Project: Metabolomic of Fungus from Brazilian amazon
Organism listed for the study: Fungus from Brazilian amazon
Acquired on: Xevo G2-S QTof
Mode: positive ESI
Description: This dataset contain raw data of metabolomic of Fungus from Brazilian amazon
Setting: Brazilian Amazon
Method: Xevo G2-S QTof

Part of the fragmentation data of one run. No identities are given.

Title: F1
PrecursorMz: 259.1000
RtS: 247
Mz: [102.0329, 105.0684, 110.0213, 111.0351, 111.0420, 114.0186, 115.0548, 129.0696, 133.0640, 141.0716, 143.0490, 145.0615, 151.0355, 161.0592, 163.0379, 174.0670, 175.0712, 177.0524, 185.0589, 186.0678, 187.0376, 188.0463, 188.0808, 189.0536, 189.0852, 189.0959, 191.0325, 203.0647, 203.0750, 204.0424, 205.0462, 206.0582, 216.0425, 216.0772, 217.0815, 234.1505]
RelativeIntensity: [44, 3, 3, 3, 9, 3, 13, 5, 9, 4, 16, 3, 3, 57, 15, 4, 5, 17, 8, 5, 5, 10, 10, 100, 4, 3, 29, 5, 6, 3, 13, 13, 20, 3, 4, 7]

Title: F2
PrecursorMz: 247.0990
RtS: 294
Mz: [129.0537, 134.1698, 149.0095, 161.0596, 165.0937, 173.0584, 173.0655, 175.0755, 187.0381, 187.0761, 191.0305, 195.0382, 197.0593, 201.1248, 203.0744, 205.0844, 206.0579, 207.0604, 215.0706, 216.0750, 217.0720, 219.0655, 220.0681, 229.0501, 229.0818, 232.0713, 233.0692, 233.0810, 233.1539, 247.0962]
RelativeIntensity: [1, 1, 1, 1, 1, 1, 1, 1, 1, 2, 1, 1, 1, 1, 1, 1, 8, 4, 14, 2, 1, 15, 2, 1, 1, 6, 1, 1, 1, 100]

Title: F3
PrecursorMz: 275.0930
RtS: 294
Mz: [149.0235, 205.0860, 217.0873, 218.0893, 233.0825, 234.0850, 235.0615, 235.0873, 247.0927, 257.0833, 261.0774, 275.0932]
RelativeIntensity: [1, 1, 15, 2, 14, 3, 4, 1, 1, 2, 5, 100]

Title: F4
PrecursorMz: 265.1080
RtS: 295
Mz: [102.0331, 103.0370, 104.0314, 107.0851, 110.0185, 111.0374, 111.0426, 114.0190, 123.0478, 125.0606, 132.0431, 132.0652, 139.0378, 141.0695, 148.0818, 149.0919, 175.0365, 177.0599, 187.0719, 191.0336, 191.0676, 197.0566, 200.0447, 206.0567, 207.0636, 215.0690, 216.0750, 219.0639, 219.1022, 221.0393, 227.0544, 232.0724, 233.0736, 234.1490, 247.0958, 248.0972]
RelativeIntensity: [86, 10, 5, 5, 7, 5, 7, 14, 9, 5, 6, 5, 6, 7, 7, 5, 4, 9, 8, 10, 4, 16, 12, 100, 17, 89, 26, 27, 6, 6, 5, 43, 7, 6, 27, 4]

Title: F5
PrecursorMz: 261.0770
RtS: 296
Mz: [104.0570, 131.0484, 163.0731, 166.0360, 189.0544, 189.0939, 215.0674, 217.1155, 218.1201, 219.0545, 219.0657, 219.1019, 219.1452, 221.0807, 222.1107, 223.0598, 229.0493, 231.0566, 231.0635, 233.0426, 233.0517, 233.0805, 235.0609, 239.0936, 243.0939, 244.0925, 244.1242, 245.0453, 245.1193, 247.0961, 261.0752]
RelativeIntensity: [1, 1, 1, 1, 1, 1, 2, 1, 1, 1, 1, 1, 1, 1, 1, 1, 1, 1, 2, 1, 1, 1, 1, 1, 1, 1, 1, 1, 1, 17, 100]

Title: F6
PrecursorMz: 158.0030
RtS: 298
Mz: [102.0149, 105.0698, 106.9923, 107.9535, 109.9576, 113.9634, 114.9704, 116.9765, 117.0675, 120.0242, 121.0068, 125.0030, 130.0072, 131.0494, 136.9384, 137.0384, 138.0338, 138.0408, 144.0308, 144.0538, 146.0818, 158.0042]
RelativeIntensity: [3, 2, 100, 1, 1, 1, 3, 3, 2, 4, 2, 23, 6, 2, 1, 2, 2, 2, 3, 1, 2, 28]

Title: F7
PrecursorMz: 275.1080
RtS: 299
Mz: [149.0237, 151.0397, 161.0964, 173.0570, 177.0906, 179.0340, 189.0553, 191.0707, 200.0491, 201.0537, 201.0910, 205.0867, 206.0875, 206.0959, 207.0672, 213.0928, 215.0691, 216.0735, 217.0442, 217.0510, 217.0865, 218.0890, 219.0652, 220.0717, 229.0853, 231.0681, 233.0817, 234.0841, 235.0590, 235.0856, 243.0672, 244.0746, 247.0983, 257.0820, 258.0832, 259.0962]
RelativeIntensity: [3, 7, 1, 1, 11, 1, 1, 7, 1, 2, 2, 40, 4, 2, 1, 3, 6, 2, 2, 3, 20, 4, 21, 5, 4, 1, 100, 16, 3, 4, 2, 4, 6, 15, 2, 2]

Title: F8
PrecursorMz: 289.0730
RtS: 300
Mz: [102.0145, 102.0335, 105.0698, 109.1015, 110.0208, 111.0204, 111.0399, 118.0648, 120.0243, 125.9870, 128.9516, 130.0095, 158.0032, 246.0517, 247.0625, 247.0966, 248.0644, 261.0770, 271.0622, 272.0642, 274.0510, 289.0732]
RelativeIntensity: [1, 3, 1, 2, 3, 2, 1, 1, 1, 1, 1, 1, 1, 1, 17, 1, 2, 1, 2, 1, 1, 100]

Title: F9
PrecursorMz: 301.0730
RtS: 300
Mz: [105.0709, 117.0728, 119.0505, 127.0540, 128.0587, 128.0632, 129.0701, 137.0219, 137.0615, 139.0542, 141.0718, 143.0482, 145.0093, 145.0630, 147.0446, 152.0589, 153.0703, 157.0665, 171.0454, 175.0618, 181.0616, 181.0697, 184.0542, 185.0609, 186.0615, 192.0444, 195.0484, 201.0752, 209.0602, 212.0473, 213.0552, 214.0565, 228.0691, 237.0526, 241.0500, 259.0469]
RelativeIntensity: [14, 15, 10, 10, 34, 87, 73, 12, 12, 19, 9, 11, 17, 29, 89, 16, 37, 92, 18, 49, 23, 27, 16, 100, 39, 10, 17, 9, 17, 14, 35, 12, 9, 24, 15, 9]

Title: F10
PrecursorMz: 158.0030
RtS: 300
Mz: [106.9923, 107.9957, 113.9618, 114.9684, 116.0648, 117.0671, 117.9661, 118.0622, 119.0883, 120.0208, 125.0028, 125.0095, 125.9890, 128.0611, 128.9516, 131.0837, 132.0106, 133.0548, 135.9409, 138.0331, 140.0007, 141.9616, 145.0660, 145.0997, 147.0397, 150.0106, 158.0023]
RelativeIntensity: [100, 3, 6, 2, 2, 5, 2, 2, 2, 3, 9, 3, 2, 3, 2, 3, 2, 3, 4, 5, 2, 2, 2, 2, 2, 1, 15]

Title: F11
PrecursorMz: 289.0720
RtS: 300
Mz: [105.0703, 109.1019, 110.1051, 118.0648, 133.1019, 151.1134, 167.0356, 201.0562, 211.0398, 215.0712, 219.0667, 220.0709, 228.0429, 229.0510, 230.0563, 231.0300, 232.0393, 233.0817, 239.0354, 243.0668, 244.0715, 245.0467, 245.0818, 246.0536, 247.0619, 248.0642, 256.0382, 257.0439, 260.0688, 261.0775, 262.0811, 271.0624, 272.0657, 274.0490, 275.0526, 289.0735]
RelativeIntensity: [11, 57, 6, 7, 21, 10, 10, 21, 12, 17, 56, 9, 8, 75, 15, 16, 8, 17, 20, 57, 14, 6, 8, 47, 83, 16, 16, 9, 6, 50, 11, 85, 13, 78, 16, 100]

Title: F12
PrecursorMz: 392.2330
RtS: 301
Mz: [105.0709, 107.0872, 109.1014, 123.1174, 124.9942, 127.1133, 131.0525, 133.1021, 139.0067, 140.0599, 143.0013, 151.1127, 153.0215, 157.0181, 158.9961, 165.0226, 165.0594, 171.0331, 171.0690, 175.0273, 181.0914, 183.0323, 183.0691, 197.0862, 199.1009, 200.1022, 201.0804, 207.0702, 208.0693, 208.0765, 209.1153, 225.0812, 226.0835, 227.0910, 243.0923, 325.1333]
RelativeIntensity: [7, 12, 53, 6, 5, 13, 5, 13, 7, 9, 6, 5, 15, 17, 4, 7, 11, 10, 7, 4, 5, 13, 18, 6, 22, 6, 7, 67, 7, 7, 8, 100, 7, 5, 28, 4]
